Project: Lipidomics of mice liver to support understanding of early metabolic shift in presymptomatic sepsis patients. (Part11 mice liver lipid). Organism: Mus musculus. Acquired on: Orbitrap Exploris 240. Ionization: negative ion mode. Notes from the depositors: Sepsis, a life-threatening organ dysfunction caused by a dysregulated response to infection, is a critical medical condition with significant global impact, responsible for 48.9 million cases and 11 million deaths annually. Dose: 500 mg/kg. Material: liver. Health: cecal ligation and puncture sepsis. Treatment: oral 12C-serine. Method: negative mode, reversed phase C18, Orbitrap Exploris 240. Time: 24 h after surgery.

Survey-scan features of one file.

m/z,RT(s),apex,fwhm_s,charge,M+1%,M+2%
608.330,405,1.3e5,28,-,-,-
1056.538,405,1.2e5,12,-,-,-
522.195,405,1.1e5,15,-,-,-
729.106,405,1.0e5,5,-,-,-
1004.490,405,6.9e4,8,-,-,-
201.071,406,1.7e5,9,-,-,-
1041.487,406,1.7e5,7,-,-,-
212.644,406,1.4e5,9,-,-,-
728.108,406,1.2e5,5,-,-,-
212.894,406,7.8e4,9,-,-,-
1081.526,406,7.3e4,5,-,-,-
417.207,406,6.7e4,19,-,-,-
868.466,407,1.6e5,10,-,-,-
227.495,407,9.0e4,9,-,-,-
212.637,407,8.1e4,7,-,-,-
1044.494,407,6.8e4,12,-,-,-
903.525,407,3.6e5,11,1,49,-
984.540,407,2.3e5,11,1,48,-
790.541,407,2.1e5,5,1,47,-
1037.493,407,1.2e5,10,-,-,-
824.543,407,9.1e4,10,-,-,-
449.312,407,7.7e4,12,-,-,-
934.521,408,4.0e5,12,1,73,-
868.553,408,3.0e5,10,1,25,-
965.543,408,2.7e5,10,1,51,-
1003.516,408,1.3e5,15,-,-,-
1042.489,408,8.3e4,10,-,-,-
853.516,408,8.1e4,5,-,-,-
864.541,408,7.7e4,8,-,-,-
908.518,409,4.0e5,13,-,-,-
806.494,409,2.3e5,10,1,46,-
1012.534,409,2.0e5,10,-,-,-
535.289,409,8.4e4,10,-,-,-
993.493,409,7.4e4,13,-,-,-
1110.475,409,3.1e5,12,1,64,24
607.328,409,2.9e5,30,-,-,-
1038.481,409,1.8e5,14,1,50,47
998.493,409,1.8e5,10,1,56,-
1064.480,409,1.4e5,14,1,95,-
997.504,409,1.3e5,16,-,-,-
1070.495,409,1.1e5,5,1,54,-
844.536,409,8.5e4,10,-,-,-
724.492,409,7.6e4,6,-,-,-
579.333,409,6.8e4,7,-,-,-
360.070,409,6.4e4,4,-,-,-
1116.493,410,2.7e5,14,1,63,27
1002.508,410,2.1e5,12,-,-,-
803.104,410,1.9e5,4,1,48,45
1054.523,410,1.9e5,5,1,76,-
1032.527,410,1.5e5,11,1,66,-
347.020,410,9.0e4,25,-,-,-
911.517,410,8.6e4,6,-,-,-
995.492,410,7.0e4,11,-,-,-
970.494,410,2.9e5,13,1,44,34
896.154,410,2.2e5,7,1,40,-
976.505,410,1.5e5,14,1,61,51
992.487,410,1.1e5,24,-,-,-
1080.527,410,1.0e5,20,-,-,-
1184.481,410,8.7e4,15,-,-,-
222.985,410,7.2e4,29,-,-,-
1178.464,411,1.8e5,14,1,55,32
300.013,411,8.1e4,21,-,-,-
1132.469,411,7.8e4,11,-,-,-
241.946,411,6.8e4,12,-,-,-
770.513,411,6.7e4,7,-,-,-
750.529,412,2.8e5,7,1,45,9
910.514,412,1.4e5,4,-,-,-
225.897,412,1.0e5,22,-,-,-
313.054,412,8.9e4,24,-,-,-
271.921,412,8.5e4,15,-,-,-
1246.451,412,8.4e4,8,1,74,-
228.960,412,2.3e5,24,-,-,-
204.974,412,2.2e5,23,-,-,-
271.007,412,1.8e5,23,-,-,-
565.281,412,1.0e5,29,-,-,-
909.522,412,9.4e4,4,-,-,-
203.978,412,8.0e4,22,-,-,-
1106.469,412,8.0e4,14,-,-,-
318.023,413,9.0e4,18,-,-,-
362.934,413,7.1e4,7,-,-,-
252.997,414,2.7e5,23,-,-,-
254.957,415,1.8e5,20,-,-,-
274.960,415,8.3e4,19,-,-,-
709.481,416,8.5e4,18,1,70,-
570.846,416,8.2e4,19,-,-,-
885.550,416,8.1e4,9,-,-,-
258.952,416,6.5e4,17,-,-,-
1136.491,417,8.5e4,11,1,62,42
263.889,417,8.1e4,18,-,-,-
231.917,417,6.6e4,17,-,-,-
866.546,418,2.6e5,11,-,-,-
225.002,418,7.0e4,21,-,-,-
928.539,418,1.6e5,10,1,62,19
1142.508,418,1.3e5,11,-,-,-
788.522,418,1.3e5,9,1,62,-
893.565,418,1.1e5,8,1,52,-
504.135,418,1.1e5,21,-,-,-
990.556,418,8.2e4,11,1,74,45
212.946,418,6.7e4,22,-,-,-
1012.550,419,2.4e5,11,1,66,-
